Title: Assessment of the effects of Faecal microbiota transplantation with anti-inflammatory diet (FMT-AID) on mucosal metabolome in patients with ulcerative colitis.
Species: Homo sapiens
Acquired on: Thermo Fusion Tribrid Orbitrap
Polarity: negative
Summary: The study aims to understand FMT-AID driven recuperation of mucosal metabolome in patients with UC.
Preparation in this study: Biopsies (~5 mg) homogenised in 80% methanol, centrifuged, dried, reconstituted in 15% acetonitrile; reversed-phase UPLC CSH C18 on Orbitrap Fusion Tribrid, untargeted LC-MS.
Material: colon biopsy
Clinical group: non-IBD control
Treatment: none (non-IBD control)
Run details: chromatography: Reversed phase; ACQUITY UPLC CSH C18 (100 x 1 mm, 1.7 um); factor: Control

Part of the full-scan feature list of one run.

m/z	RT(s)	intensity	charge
443.109	122	7.7e4	-
310.026	122	3.1e4	-
243.050	122	2.8e4	-
534.159	122	2.5e4	-
111.009	122	2.3e4	-
216.945	122	2.1e4	-
456.085	122	2.0e4	-
429.928	122	1.8e4	-
424.137	124	2.5e5	1
307.056	124	1.4e5	-
243.069	124	1.1e5	-
243.054	124	1.1e5	-
244.060	124	9.3e4	-
523.054	124	8.4e4	1
567.100	124	7.3e4	-
443.072	124	6.5e4	-
243.072	124	6.4e4	-
446.119	124	6.1e4	-
384.082	124	5.6e4	-
362.000	124	5.5e4	-
275.053	124	4.9e4	-
122.025	124	4.7e4	-
316.042	124	3.9e4	-
359.004	124	3.7e4	-
130.944	124	3.6e4	-
503.093	124	3.0e4	-
201.997	124	3.0e4	-
133.992	124	2.9e4	-
185.007	124	2.7e4	-
333.058	124	2.6e4	-
280.037	124	2.5e4	-
375.015	124	2.4e4	-
265.045	124	2.3e4	-
492.125	124	2.2e4	-
346.984	124	2.2e4	-
575.026	124	2.1e4	-
355.056	124	2.0e4	-
76.515	124	1.9e4	-
414.002	124	1.8e4	-
341.031	125	3.0e5	1
319.079	125	2.7e5	1
357.056	125	2.2e5	1
290.067	125	1.0e5	-
152.035	125	7.6e4	-
331.079	125	5.9e4	-
487.133	125	4.4e4	-
279.031	125	4.1e4	-
495.119	125	4.1e4	-
259.058	125	4.0e4	-
72.267	125	3.2e4	-
76.514	125	3.1e4	-
458.119	125	2.9e4	-
317.063	125	2.8e4	-
393.951	125	2.2e4	-
335.074	125	2.2e4	-
67.961	125	2.2e4	-
594.181	125	2.2e4	-
72.267	125	2.0e4	-
545.036	125	1.9e4	-
514.107	125	1.6e4	-
349.090	125	1.5e4	-
398.999	125	1.3e4	-
342.988	127	2.0e5	1
200.057	127	1.8e5	-
327.024	127	1.7e5	-
243.055	127	1.5e5	-
243.057	127	1.4e5	-
540.045	127	1.4e5	1
110.025	127	1.3e5	-
289.059	127	1.1e5	-
306.048	127	1.1e5	-
301.022	127	6.4e4	-
328.041	127	5.8e4	-
140.035	127	5.5e4	-
329.022	127	4.3e4	-
289.056	127	3.9e4	-
306.045	127	3.7e4	-
347.074	127	2.8e4	-
347.027	127	2.6e4	-
369.009	127	2.5e4	-
385.990	127	2.4e4	-
608.033	127	2.3e4	-
66.143	127	2.3e4	-
371.991	127	2.2e4	-
357.044	127	2.1e4	-
243.076	127	2.0e4	-
303.019	127	1.9e4	-
74.345	127	1.7e4	-
359.978	127	1.6e4	-
359.074	129	2.3e5	1
379.038	129	1.5e5	1
403.905	129	1.1e5	-
405.902	129	9.6e4	-
289.076	129	9.1e4	-
269.059	129	8.4e4	-
377.957	129	8.2e4	-
404.976	129	7.4e4	-
306.067	129	7.3e4	-
455.973	129	6.4e4	-
437.968	129	4.9e4	-
